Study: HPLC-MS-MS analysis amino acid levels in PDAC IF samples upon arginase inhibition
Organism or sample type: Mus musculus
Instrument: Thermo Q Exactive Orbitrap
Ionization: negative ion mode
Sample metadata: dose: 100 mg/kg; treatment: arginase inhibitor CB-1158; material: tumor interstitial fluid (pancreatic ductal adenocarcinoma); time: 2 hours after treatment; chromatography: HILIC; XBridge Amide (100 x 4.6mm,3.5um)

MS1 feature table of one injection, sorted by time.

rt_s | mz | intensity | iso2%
712 | 212.026 | 1.2e5 | -
712 | 276.128 | 7.9e4 | -
712 | 318.074 | 6.6e4 | -
712 | 213.086 | 6.5e4 | -
712 | 192.023 | 5.6e4 | -
712 | 258.052 | 2.9e4 | -
712 | 170.902 | 2.3e4 | -
712 | 124.008 | 1.8e4 | -
713 | 220.097 | 8.2e5 | -
713 | 236.070 | 7.4e5 | -
713 | 117.019 | 5.4e5 | -
713 | 195.051 | 3.8e5 | -
713 | 312.059 | 2.4e5 | -
713 | 299.176 | 1.4e5 | -
713 | 89.002 | 8.4e4 | -
713 | 209.030 | 7.0e4 | -
713 | 229.060 | 6.3e4 | -
713 | 238.068 | 5.4e4 | -
713 | 89.015 | 5.0e4 | -
713 | 302.100 | 4.6e4 | -
713 | 277.194 | 4.3e4 | -
713 | 174.070 | 3.8e4 | -
713 | 178.086 | 2.9e4 | -
713 | 375.163 | 2.7e4 | -
713 | 334.048 | 2.6e4 | -
713 | 138.428 | 2.4e4 | -
713 | 189.041 | 2.3e4 | -
713 | 120.013 | 2.1e4 | -
713 | 314.056 | 2.0e4 | -
713 | 173.046 | 2.0e4 | -
715 | 119.017 | 6.7e5 | -
715 | 138.089 | 4.9e5 | -
715 | 138.081 | 8.1e4 | -
715 | 139.098 | 4.2e4 | -
715 | 292.165 | 2.8e4 | -
715 | 313.058 | 2.8e4 | -
715 | 257.114 | 2.5e4 | -
715 | 176.936 | 2.5e4 | -
715 | 123.027 | 2.2e4 | -
715 | 131.046 | 1.9e4 | -
716 | 138.088 | 5.7e5 | -
716 | 138.034 | 2.1e5 | -
716 | 138.138 | 2.0e5 | -
716 | 138.086 | 1.8e5 | -
716 | 138.102 | 1.2e5 | -
716 | 138.264 | 9.0e4 | -
716 | 223.071 | 5.1e4 | -
716 | 140.986 | 3.1e4 | -
716 | 136.093 | 2.9e4 | -
716 | 155.046 | 2.5e4 | -
716 | 233.979 | 2.0e4 | -
718 | 138.098 | 4.8e5 | -
718 | 140.098 | 3.1e5 | -
718 | 189.125 | 1.5e5 | -
718 | 296.083 | 1.4e5 | -
718 | 138.852 | 1.0e5 | -
718 | 137.340 | 1.0e5 | -
718 | 108.902 | 7.2e4 | -
718 | 131.078 | 5.7e4 | -
718 | 132.080 | 5.2e4 | -
718 | 136.087 | 4.3e4 | -
718 | 198.975 | 3.9e4 | -
718 | 163.025 | 3.3e4 | -
718 | 227.202 | 3.2e4 | -
718 | 121.014 | 2.7e4 | -
718 | 137.761 | 2.5e4 | -
718 | 126.020 | 1.9e4 | -
719 | 138.105 | 6.7e4 | -
719 | 88.635 | 3.7e4 | -
719 | 89.417 | 3.5e4 | -
719 | 238.892 | 2.9e4 | -
719 | 305.048 | 2.3e4 | -
719 | 187.120 | 2.2e4 | -
719 | 131.042 | 2.0e4 | -
719 | 148.033 | 2.0e4 | -
721 | 138.089 | 4.2e5 | -
721 | 138.113 | 8.8e4 | -
721 | 138.104 | 7.5e4 | -
721 | 89.044 | 6.6e4 | -
721 | 89.034 | 5.0e4 | -
721 | 130.092 | 2.4e4 | -
721 | 130.023 | 2.3e4 | -
721 | 96.009 | 2.1e4 | -
722 | 135.030 | 1.5e5 | -
722 | 271.081 | 3.0e4 | -
722 | 306.181 | 2.9e4 | -
722 | 360.170 | 2.2e4 | -
722 | 171.874 | 2.1e4 | -
722 | 87.020 | 2.0e4 | -
724 | 138.050 | 1.6e5 | -
724 | 218.111 | 2.3e4 | -
725 | 307.151 | 6.7e4 | -
725 | 125.900 | 4.6e4 | -
725 | 121.031 | 3.6e4 | -
725 | 140.986 | 3.6e4 | -
725 | 269.249 | 2.3e4 | -
725 | 223.095 | 2.0e4 | -
725 | 445.187 | 1.9e4 | -
727 | 114.936 | 5.7e4 | -
727 | 146.096 | 5.6e4 | -
